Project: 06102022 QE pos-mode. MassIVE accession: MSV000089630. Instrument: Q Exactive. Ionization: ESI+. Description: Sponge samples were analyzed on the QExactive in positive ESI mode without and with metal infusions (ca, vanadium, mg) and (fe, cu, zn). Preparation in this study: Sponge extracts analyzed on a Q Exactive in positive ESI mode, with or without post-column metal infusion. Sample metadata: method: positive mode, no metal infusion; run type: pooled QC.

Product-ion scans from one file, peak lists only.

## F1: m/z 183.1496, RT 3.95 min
m/z:90.948 | relInt:6; m/z:113.964 | relInt:100; m/z:131.975 | relInt:27; m/z:141.959 | relInt:23; m/z:156.138 | relInt:4; m/z:159.969 | relInt:17.

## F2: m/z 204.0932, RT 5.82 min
m/z:81.880 | relInt:5; m/z:101.932 | relInt:4; m/z:109.065 | relInt:9; m/z:123.081 | relInt:6; m/z:151.076 | relInt:5; m/z:169.086 | relInt:10; m/z:187.098 | relInt:5; m/z:194.922 | relInt:4; m/z:204.094 | relInt:100.

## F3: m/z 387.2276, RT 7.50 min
m/z:268.097 | relInt:100; m/z:286.108 | relInt:65; m/z:314.139 | relInt:15.

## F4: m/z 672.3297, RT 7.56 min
m/z:268.097 | relInt:100; m/z:286.108 | relInt:57; m/z:314.139 | relInt:43.

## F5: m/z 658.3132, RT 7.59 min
m/z:268.097 | relInt:100; m/z:286.107 | relInt:56; m/z:314.139 | relInt:49.

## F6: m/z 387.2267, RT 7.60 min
m/z:268.097 | relInt:100; m/z:286.108 | relInt:70; m/z:314.139 | relInt:19.

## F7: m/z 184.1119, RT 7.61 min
m/z:84.960 | relInt:6; m/z:90.948 | relInt:12; m/z:113.964 | relInt:100; m/z:114.966 | relInt:67; m/z:116.071 | relInt:40; m/z:119.961 | relInt:4; m/z:131.975 | relInt:26; m/z:132.976 | relInt:25; m/z:137.972 | relInt:5; m/z:141.959 | relInt:14; m/z:142.961 | relInt:33; m/z:159.969 | relInt:10; m/z:160.972 | relInt:21; m/z:184.112 | relInt:67.

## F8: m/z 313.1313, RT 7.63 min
m/z:171.104 | relInt:1; m/z:192.911 | relInt:1; m/z:211.100 | relInt:1; m/z:212.107 | relInt:2; m/z:213.115 | relInt:6; m/z:220.906 | relInt:1; m/z:240.102 | relInt:8; m/z:241.110 | relInt:26; m/z:248.901 | relInt:3; m/z:257.106 | relInt:2; m/z:266.911 | relInt:1; m/z:267.089 | relInt:1; m/z:268.097 | relInt:12; m/z:269.105 | relInt:1; m/z:284.092 | relInt:1; m/z:285.099 | relInt:15; m/z:285.135 | relInt:3; m/z:286.108 | relInt:6; m/z:298.108 | relInt:3; m/z:313.131 | relInt:100.

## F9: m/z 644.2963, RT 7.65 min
m/z:268.097 | relInt:100; m/z:286.107 | relInt:61; m/z:314.139 | relInt:41.

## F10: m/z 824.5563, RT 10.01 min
m/z:81.070 | relInt:5; m/z:86.097 | relInt:58; m/z:125.000 | relInt:6; m/z:146.982 | relInt:7; m/z:162.956 | relInt:55; m/z:184.074 | relInt:100; m/z:641.489 | relInt:6; m/z:756.551 | relInt:3; m/z:765.480 | relInt:35; m/z:824.553 | relInt:16.

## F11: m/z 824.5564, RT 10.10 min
m/z:86.097 | relInt:59; m/z:125.000 | relInt:4; m/z:146.982 | relInt:9; m/z:162.956 | relInt:50; m/z:184.074 | relInt:100; m/z:317.831 | relInt:3; m/z:765.481 | relInt:29; m/z:824.546 | relInt:12.
